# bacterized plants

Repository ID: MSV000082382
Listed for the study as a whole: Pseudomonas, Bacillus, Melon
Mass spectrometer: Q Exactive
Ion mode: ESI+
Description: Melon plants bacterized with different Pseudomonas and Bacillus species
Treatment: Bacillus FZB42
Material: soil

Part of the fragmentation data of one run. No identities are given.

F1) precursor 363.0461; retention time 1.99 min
# mass,abundance
180.0445,54
198.0554,59
208.0396,145
226.0506,42
278.0110,47
335.0498,231
347.0026,33
353.0592,999
359.7278,31
363.0439,448

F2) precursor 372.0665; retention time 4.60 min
# mass,abundance
91.8590,49
98.9842,999
108.8894,40
174.9922,476
248.9578,51
250.9995,234
296.6895,47
327.0074,78

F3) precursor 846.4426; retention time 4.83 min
# mass,abundance
83.0492,11
91.0543,19
107.0856,47
111.0439,16
119.0856,999
129.0547,30
133.0647,19
135.0805,256
147.0653,24
281.1382,59
415.2117,165

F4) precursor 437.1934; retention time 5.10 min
# mass,abundance
95.0854,78
107.0855,35
109.1013,36
119.0855,66
121.1009,66
133.1013,35
135.0804,180
145.1012,76
147.1173,62
173.1324,35
189.1635,64
201.1638,83
203.1795,56
437.1934,999

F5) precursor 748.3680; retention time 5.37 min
# mass,abundance
137.0601,373
149.0972,58
163.0761,61
177.0921,103
179.1068,999
180.1151,94
193.0864,79
195.1021,55
233.0815,67
287.0923,263
329.1388,69
350.7657,51
491.1692,59
551.2219,138

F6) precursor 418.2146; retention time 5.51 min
# mass,abundance
81.0701,79
95.0857,157
105.0701,97
109.1011,159
119.0859,128
123.1167,117
133.1010,93
141.0544,999
142.0580,143
197.1169,273
198.1208,96
203.1793,93
400.2262,116
400.3025,113

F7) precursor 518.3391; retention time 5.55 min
# mass,abundance
263.0468,236
319.1093,480
375.1723,999
431.2347,442
487.2974,280
518.3376,98

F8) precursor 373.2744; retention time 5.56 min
# mass,abundance
93.0699,753
95.0855,712
109.1012,429
119.0857,639
121.1014,712
123.1168,343
133.1011,660
135.1176,552
145.1007,377
149.0958,357
155.1069,847
167.1067,999
355.2615,400
356.1592,366

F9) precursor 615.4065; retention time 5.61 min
# mass,abundance
81.0701,213
95.0858,242
109.1012,194
151.0757,215
173.1325,999
178.0987,251
179.1032,282
237.0756,254
239.0914,212
279.2326,287
325.1807,362
326.1833,511
343.2231,307
597.3894,574

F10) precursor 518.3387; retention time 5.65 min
# mass,abundance
81.0700,16
95.0854,13
109.1015,16
123.1164,10
263.0472,203
319.1094,459
375.1724,999
431.2351,438
431.2942,19
477.1596,14
487.2981,296
500.4269,10
518.3362,146

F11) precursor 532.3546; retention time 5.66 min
# mass,abundance
95.0855,13
109.1012,13
119.0856,30
121.1015,11
135.1168,11
213.0754,31
263.0467,212
319.1095,430
375.1723,999
431.2346,432
431.2942,12
487.2975,307
514.3384,34
532.3542,279

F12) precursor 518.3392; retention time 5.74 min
# mass,abundance
95.0856,37
107.0857,42
123.1169,36
135.1157,41
209.1099,33
263.0466,222
291.1250,31
319.1096,446
375.1728,999
431.2343,452
459.8251,31
465.3749,41
486.2808,34
487.2985,315

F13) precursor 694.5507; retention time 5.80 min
# mass,abundance
86.0966,999
132.1026,69
185.1652,86
186.1490,36
213.1599,101
227.1756,42
231.1704,525
344.2549,51
419.3632,231
447.3582,313
464.3856,47
465.3698,109
518.4290,34
564.4376,99

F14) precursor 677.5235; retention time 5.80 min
# mass,abundance
86.0966,999
110.0966,43
132.1021,56
151.0611,33
155.1182,34
185.1648,122
199.1809,34
213.1598,55
227.1761,18
231.1706,287
419.3632,172
447.3582,255
464.3892,16
465.3685,50

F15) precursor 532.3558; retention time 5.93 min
# mass,abundance
81.0701,131
82.0020,59
95.0856,68
113.0573,65
145.0287,86
177.0550,291
186.9509,55
213.0174,59
263.0466,387
319.1089,552
375.1724,999
431.2340,317
487.2995,255
532.3560,342

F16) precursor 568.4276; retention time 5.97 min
# mass,abundance
95.0856,371
105.0699,427
107.0857,480
119.0856,999
121.1015,374
131.0855,418
133.1011,638
145.1013,873
157.1015,591
159.1169,455
171.1168,502
173.1329,436
209.1328,410
338.2596,494

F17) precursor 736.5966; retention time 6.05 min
# mass,abundance
86.0966,999
132.1018,37
154.1590,13
199.1804,112
200.1652,18
227.1755,64
245.1863,327
358.2697,18
447.3949,136
475.3889,138
492.4161,15
493.4013,52
560.4791,17
606.4872,56

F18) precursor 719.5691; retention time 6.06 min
# mass,abundance
86.0966,999
95.0854,15
110.0970,14
127.1228,15
132.1021,56
155.1182,23
199.1804,123
200.1641,22
227.1758,64
245.1862,221
362.3049,15
447.3947,135
475.3898,122
493.3994,20

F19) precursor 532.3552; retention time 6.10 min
# mass,abundance
134.1416,60
164.1375,61
166.2088,54
263.0469,272
319.1089,394
375.1715,999
388.0877,58
431.2355,280
487.2995,109
532.3608,276

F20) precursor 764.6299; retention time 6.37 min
# mass,abundance
86.0966,999
114.9645,14
132.1018,31
199.1806,87
200.1640,31
208.0404,13
227.1752,58
245.1864,302
292.3656,15
413.0034,13
475.4286,106
503.4225,195
521.4319,25
736.8521,16

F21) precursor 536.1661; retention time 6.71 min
# mass,abundance
91.0575,120
149.0454,124
167.0556,337
223.0633,21
225.0439,44
239.0951,91
281.0505,115
283.0306,59
299.0614,999
344.8699,14
344.9760,154
359.0280,84
415.0385,87
503.1059,20

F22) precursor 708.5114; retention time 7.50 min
# mass,abundance
327.0774,150
347.6896,31
383.1399,328
439.2036,614
495.2659,999
551.3282,569
607.3920,483
663.4557,287

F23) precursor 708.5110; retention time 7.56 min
# mass,abundance
134.9815,25
327.0779,131
328.0817,86
383.1408,247
384.1441,299
439.2038,382
440.2068,562
495.2664,478
496.2696,999
551.3279,175
552.3318,532
607.3913,101
608.3949,624
664.4572,440

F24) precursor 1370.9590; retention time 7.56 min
# mass,abundance
327.0788,89
383.1407,276
384.1444,104
439.2032,563
440.2076,212
495.2662,999
496.2699,426
551.3273,376
552.3316,248
607.3916,331
608.3926,273
663.4559,426
664.4576,386
1206.6497,20

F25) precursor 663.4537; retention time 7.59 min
# mass,abundance
147.1168,14
251.0466,22
307.1086,10
327.0780,317
383.1409,481
439.2033,664
495.2660,999
551.3285,433
607.3912,236
663.4534,47

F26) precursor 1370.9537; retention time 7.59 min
# mass,abundance
211.2623,11
327.0796,44
383.1404,150
386.3372,13
437.2774,12
439.1429,17
439.2032,409
495.2659,999
551.3283,539
584.6575,11
607.3167,14
607.3918,440
663.4547,551
708.5064,40

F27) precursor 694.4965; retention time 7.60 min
# mass,abundance
327.0786,117
383.1405,273
439.2035,498
495.2661,999
551.3292,410
607.3912,429
663.4545,265
675.5216,12

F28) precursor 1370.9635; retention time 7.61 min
# mass,abundance
269.7603,31
383.1407,182
439.2029,376
465.9067,32
495.2661,999
551.3286,538
607.3912,731
663.4557,890
1020.6752,38

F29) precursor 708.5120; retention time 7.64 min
# mass,abundance
327.0781,147
383.1411,384
439.2033,637
495.2661,999
551.3287,447
607.3917,501
663.4544,357
